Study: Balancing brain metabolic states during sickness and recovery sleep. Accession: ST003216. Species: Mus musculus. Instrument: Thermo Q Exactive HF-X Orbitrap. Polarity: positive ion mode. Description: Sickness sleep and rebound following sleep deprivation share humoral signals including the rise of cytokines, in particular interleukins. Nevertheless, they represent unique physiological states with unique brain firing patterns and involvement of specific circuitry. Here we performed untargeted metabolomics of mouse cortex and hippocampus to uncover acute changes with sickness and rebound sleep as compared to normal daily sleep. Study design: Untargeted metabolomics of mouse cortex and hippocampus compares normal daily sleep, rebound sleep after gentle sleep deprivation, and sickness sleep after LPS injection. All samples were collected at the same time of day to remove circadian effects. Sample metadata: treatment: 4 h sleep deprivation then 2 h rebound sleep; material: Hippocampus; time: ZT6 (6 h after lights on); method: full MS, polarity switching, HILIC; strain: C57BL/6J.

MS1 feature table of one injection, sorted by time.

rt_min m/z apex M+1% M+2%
1.59 676.4174 5.1e5 - -
1.61 188.1644 5.5e6 10 -
1.61 230.2112 3.9e6 - -
1.61 200.2008 3.0e6 - -
1.61 594.3757 1.8e6 - -
1.61 254.2474 1.3e6 - -
1.61 415.2829 1.2e6 - -
1.61 703.5739 1.0e6 - -
1.61 285.3384 1.0e6 - -
1.61 133.1011 9.5e5 - -
1.61 214.2163 8.3e5 - -
1.61 121.1011 6.2e5 - -
1.61 636.3860 6.1e5 - -
1.63 502.2920 4.2e6 28 -
1.63 214.1799 3.3e6 13 -
1.63 377.3448 3.2e6 - -
1.63 622.4069 1.1e6 - -
1.63 620.3912 7.8e5 - -
1.63 466.3290 5.8e5 - -
1.63 274.0833 5.6e5 - -
1.65 415.1974 2.0e6 - -
1.65 229.1990 1.6e6 - -
1.65 530.3235 1.0e6 - -
1.65 97.0648 9.9e5 - -
1.65 115.0753 9.7e5 - -
1.65 264.1803 8.5e5 - -
1.65 204.0688 8.0e5 - -
1.65 231.1701 7.0e5 - -
1.65 776.5575 6.8e5 - -
1.65 650.4017 6.5e5 - -
1.65 233.1533 5.1e5 - -
1.65 181.1222 4.9e5 - -
1.65 180.1592 4.9e5 - -
1.67 480.3076 2.4e6 32 -
1.67 200.1644 2.1e6 - -
1.67 580.3601 2.0e6 - -
1.67 216.0687 1.4e6 - -
1.67 123.0803 1.1e6 - -
1.67 432.2549 1.0e6 - -
1.67 595.3789 8.0e5 - -
1.67 109.0647 7.8e5 - -
1.67 432.2798 7.4e5 - -
1.67 231.2146 7.3e5 - -
1.67 230.1749 6.6e5 - -
1.67 141.0909 6.1e5 - -
1.67 209.1536 6.1e5 - -
1.67 99.0440 5.1e5 - -
1.67 175.1481 5.0e5 - -
1.67 774.5420 4.6e5 - -
1.69 284.3349 5.5e6 - -
1.69 448.3414 2.2e6 32 -
1.69 482.3235 2.0e6 - -
1.69 229.1432 1.3e6 - -
1.69 198.1851 1.2e6 - -
1.69 186.1488 1.2e6 - -
1.69 136.1121 9.9e5 - -
1.69 207.1239 8.4e5 - -
1.69 169.0858 8.4e5 - -
1.69 438.2973 7.4e5 - -
1.69 428.3731 7.1e5 - -
1.69 151.0753 6.2e5 - -
1.69 139.1117 6.0e5 - -
1.69 207.1013 5.9e5 - -
1.69 489.3971 4.8e5 - -
1.71 568.3391 4.2e6 36 -
1.71 109.1011 3.0e6 - -
1.71 424.3414 1.9e6 - -
1.71 464.3132 1.5e6 - -
1.71 388.2534 1.1e6 - -
1.71 344.3268 9.4e5 - -
1.71 127.1117 6.5e5 - -
1.71 111.0803 6.4e5 - -
1.71 241.1545 4.9e5 - -
1.72 220.1096 3.6e6 - -
1.72 344.2274 1.4e6 - -
1.72 550.3860 1.3e6 - -
1.72 260.2220 1.1e6 - -
1.72 274.2008 1.1e6 - -
1.72 183.1015 8.5e5 - -
1.72 146.1174 7.1e5 - -
1.72 137.0960 6.2e5 - -
1.72 159.0651 5.8e5 - -
1.74 206.1750 4.8e6 12 -
1.74 360.0602 2.7e6 - -
1.74 122.0964 1.6e6 - -
1.74 155.1066 1.4e6 - -
1.74 510.3547 7.0e5 - -
1.74 209.1170 6.2e5 - -
1.74 130.5884 4.4e5 - -
1.74 130.5870 4.4e5 - -
1.74 171.1015 3.9e5 - -
1.76 398.3260 4.0e6 20 -
1.76 256.1306 2.8e6 - -
1.76 232.1905 1.5e6 - -
1.76 546.3549 7.2e5 - -
1.76 230.2477 6.8e5 - -
1.76 272.2580 6.7e5 - -
1.76 165.0311 6.7e5 - -
1.76 480.3443 6.5e5 - -
1.76 836.5421 5.4e5 - -
1.76 127.0753 4.6e5 - -
1.76 225.1119 4.3e5 - -
1.76 137.0596 3.0e5 - -
1.78 184.0733 2.3e6 - -
1.78 300.2012 1.1e6 - -
1.78 346.2220 1.0e6 - -
1.78 371.3262 9.5e5 - -
1.78 283.1752 7.9e5 - -
1.78 111.1167 7.1e5 - -
1.78 158.0964 5.4e5 - -
1.78 101.0597 4.7e5 - -
1.80 494.3237 3.5e6 - -
1.80 239.1487 3.2e6 - -
1.80 370.2946 2.9e6 - -
1.80 185.1284 2.6e6 - -
1.80 158.1175 2.0e6 - -
1.80 212.1643 8.1e5 - -
1.80 253.1544 8.1e5 - -
1.80 151.1117 7.2e5 - -
1.80 167.1066 6.0e5 - -
1.80 169.1223 5.4e5 - -
1.80 230.1396 5.0e5 - -
1.80 478.3277 3.8e5 - -
1.82 239.1388 6.4e6 - -
1.82 195.1225 5.9e6 - -
1.82 156.1382 5.9e6 - -
1.82 192.1377 4.1e6 - -
1.82 194.1635 3.4e6 - -
1.82 192.1798 2.8e6 - -
1.82 98.0964 2.8e6 - -
1.82 200.1452 2.5e6 - -
1.82 166.0974 2.4e6 - -
1.82 98.0713 2.3e6 - -
1.82 176.1281 2.3e6 - -
1.82 202.1072 2.2e6 - -
1.82 343.2950 2.2e6 - -
1.82 172.0968 2.2e6 - -
1.82 116.1069 2.1e6 - -
1.82 170.1175 2.1e6 - -
1.82 187.0964 1.9e6 - -
1.82 238.1201 1.7e6 - -
1.82 165.1134 1.5e6 - -
1.82 192.1825 1.4e6 - -
1.82 144.1018 1.4e6 - -
1.82 188.1281 1.3e6 - -
1.82 151.0964 1.3e6 - -
1.82 186.1124 1.3e6 - -
1.82 152.0837 1.2e6 - -
1.82 240.2319 1.2e6 - -
1.82 174.1124 1.0e6 - -
1.82 227.1277 1.0e6 - -
1.82 147.0651 1.0e6 - -
1.82 228.1228 1.0e6 - -
1.82 236.1661 9.9e5 - -
1.82 188.0916 9.3e5 - -
1.82 142.1226 8.2e5 - -
1.82 213.1231 7.0e5 - -
1.82 198.1123 6.5e5 - -
1.82 154.1225 5.7e5 - -
1.82 204.1229 5.5e5 - -
1.82 180.1018 5.4e5 - -
1.82 160.1331 5.1e5 - -
1.82 155.0702 4.3e5 - -
1.82 110.0600 4.1e5 - -
1.82 157.1222 4.1e5 - -
1.82 280.1630 3.7e5 - -
1.82 235.1691 3.5e5 - -
1.84 248.2217 3.0e6 - -
1.84 204.0531 2.2e6 - -
1.84 101.0709 1.4e6 - -
1.84 106.0862 1.2e6 - -
1.84 160.0967 8.5e5 - -
1.84 142.0862 6.3e5 - -
1.84 134.0811 4.6e5 - -
1.84 213.0924 4.3e5 - -
1.85 224.1279 3.3e6 - -
1.85 194.1174 2.3e6 - -
1.85 212.0881 1.2e6 - -
1.85 239.1058 1.2e6 - -
1.85 232.1541 1.1e6 - -
1.85 212.1029 4.1e5 - -
1.87 210.1335 4.3e6 - -
1.87 176.9711 2.6e6 - -
1.87 212.1191 1.1e6 - -
1.87 369.3512 9.0e5 - -
1.87 268.2714 4.8e5 - -
1.87 740.3674 3.8e5 - -
1.89 130.0498 1.7e6 - -
1.89 86.0600 1.7e6 - -
1.89 125.0361 1.6e6 - -
1.89 177.0869 4.2e5 - -
1.89 125.1072 3.7e5 - -
1.91 193.9977 1.0e6 - -
1.91 315.1579 9.8e5 - -
1.91 147.0803 7.5e5 - -
1.91 196.0801 6.6e5 - -
1.91 429.0881 3.1e5 - -
1.93 423.1823 1.3e6 - -
1.93 195.0878 1.2e6 - -
1.93 348.3103 1.1e6 18 -
